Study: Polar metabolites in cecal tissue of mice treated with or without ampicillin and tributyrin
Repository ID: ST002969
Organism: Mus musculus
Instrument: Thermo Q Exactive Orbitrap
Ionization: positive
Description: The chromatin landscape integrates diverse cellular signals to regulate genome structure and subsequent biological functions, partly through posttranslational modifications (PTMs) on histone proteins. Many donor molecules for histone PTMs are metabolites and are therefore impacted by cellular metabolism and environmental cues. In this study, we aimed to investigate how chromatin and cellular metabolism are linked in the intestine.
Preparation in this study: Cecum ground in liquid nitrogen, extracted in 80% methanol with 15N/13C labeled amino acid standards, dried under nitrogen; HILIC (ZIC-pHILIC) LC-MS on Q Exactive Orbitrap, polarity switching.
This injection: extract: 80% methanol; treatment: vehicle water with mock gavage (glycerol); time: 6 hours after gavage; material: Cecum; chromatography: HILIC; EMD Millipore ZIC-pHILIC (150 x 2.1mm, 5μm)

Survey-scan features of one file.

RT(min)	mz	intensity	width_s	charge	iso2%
2.31	292.227	1.4e5	19	-	-
2.31	384.311	1.1e5	17	-	-
2.31	234.185	1.0e5	16	-	-
2.31	310.238	9.2e4	25	-	-
2.31	270.243	8.5e4	14	-	-
2.31	259.201	8.3e4	9	-	-
2.31	239.212	7.7e4	16	-	-
2.31	314.269	7.4e4	19	-	-
2.31	367.247	6.4e4	21	-	-
2.31	382.295	5.7e4	9	-	-
2.31	320.207	5.6e4	12	-	-
2.31	308.222	4.6e4	30	-	-
2.31	241.199	4.1e4	9	-	-
2.31	224.201	3.6e4	10	-	-
2.32	466.176	2.4e5	9	-	-
2.32	550.232	2.3e5	9	-	-
2.34	239.128	4.0e5	14	1	-
2.34	163.075	2.8e5	14	-	-
2.34	280.175	2.0e5	12	-	-
2.34	288.253	1.8e5	14	-	-
2.34	263.149	1.7e5	11	-	-
2.34	271.227	1.3e5	12	-	-
2.34	299.162	1.1e5	11	-	-
2.34	207.159	9.0e4	14	-	-
2.34	245.186	8.8e4	12	-	-
2.34	153.091	7.9e4	34	-	-
2.34	225.196	7.9e4	14	-	-
2.34	231.170	4.6e4	9	-	-
2.34	270.206	4.4e4	7	-	-
2.34	334.186	4.1e4	12	-	-
2.35	705.526	4.9e5	25	-	-
2.35	731.576	4.5e5	23	-	-
2.35	460.269	3.6e5	16	-	-
2.35	714.542	3.1e5	25	-	-
2.35	826.665	2.5e5	23	-	-
2.35	729.529	2.1e5	9	-	-
2.37	274.084	4.7e5	11	1	-
2.37	219.123	4.3e5	12	1	-
2.37	242.211	3.8e5	14	1	-
2.37	236.149	3.6e5	12	-	-
2.37	240.196	2.3e5	14	-	-
2.37	279.232	2.2e5	18	1	-
2.37	257.057	2.0e5	12	-	-
2.37	158.154	1.2e5	16	-	-
2.37	312.253	9.5e4	21	-	-
2.37	274.165	9.3e4	14	-	-
2.37	258.206	8.1e4	32	-	-
2.37	215.175	7.7e4	18	-	-
2.37	243.183	7.5e4	12	-	-
2.37	105.033	5.8e4	12	-	-
2.37	180.159	5.1e4	7	-	-
2.37	246.170	5.0e4	12	-	-
2.37	288.180	5.0e4	11	-	-
2.37	238.180	4.7e4	12	-	-
2.37	309.227	4.6e4	9	-	-
2.37	251.164	4.5e4	21	-	-
2.37	401.262	4.3e4	7	-	-
2.37	269.211	3.8e4	11	-	-
2.38	802.594	4.6e5	12	-	-
2.38	504.337	2.1e5	11	-	-
2.40	163.133	4.3e5	12	1	-
2.40	251.185	3.8e5	12	1	-
2.40	211.169	2.7e5	19	-	-
2.40	242.175	2.4e5	14	-	-
2.40	211.096	2.3e5	14	-	-
2.40	277.216	1.9e5	23	-	-
2.40	296.230	1.5e5	21	-	-
2.40	201.160	1.4e5	16	-	-
2.40	198.160	1.3e5	12	-	-
2.40	284.207	1.2e5	18	-	-
2.40	171.102	9.9e4	37	-	-
2.40	267.159	9.2e4	18	-	-
2.40	197.117	8.6e4	18	-	-
2.40	238.216	7.9e4	14	-	-
2.40	324.165	7.3e4	12	-	-
2.40	229.180	7.2e4	14	-	-
2.40	260.149	7.0e4	18	-	-
2.40	240.181	6.8e4	11	-	-
2.40	374.363	6.5e4	16	-	-
2.40	199.133	6.1e4	25	-	-
2.40	209.117	5.9e4	20	-	-
2.40	271.154	5.4e4	20	-	-
2.40	213.112	5.0e4	14	-	-
2.40	295.190	4.9e4	20	-	-
2.40	325.201	4.5e4	16	-	-
2.40	379.249	4.4e4	14	-	-
2.40	256.191	4.4e4	23	-	-
2.40	208.154	4.3e4	7	-	-
2.40	275.149	4.2e4	9	-	-
2.40	249.170	4.1e4	7	-	-
2.40	243.159	3.9e4	12	-	-
2.40	327.217	3.4e4	11	-	-
2.41	801.582	2.6e5	7	-	-
2.41	534.347	1.7e5	7	-	-
2.43	123.080	4.1e5	20	-	-
2.43	149.060	1.8e5	12	-	-
2.43	203.139	1.3e5	12	-	-
2.43	191.128	9.6e4	14	-	-
2.43	184.144	9.1e4	12	-	-
2.43	298.186	6.6e4	14	-	-
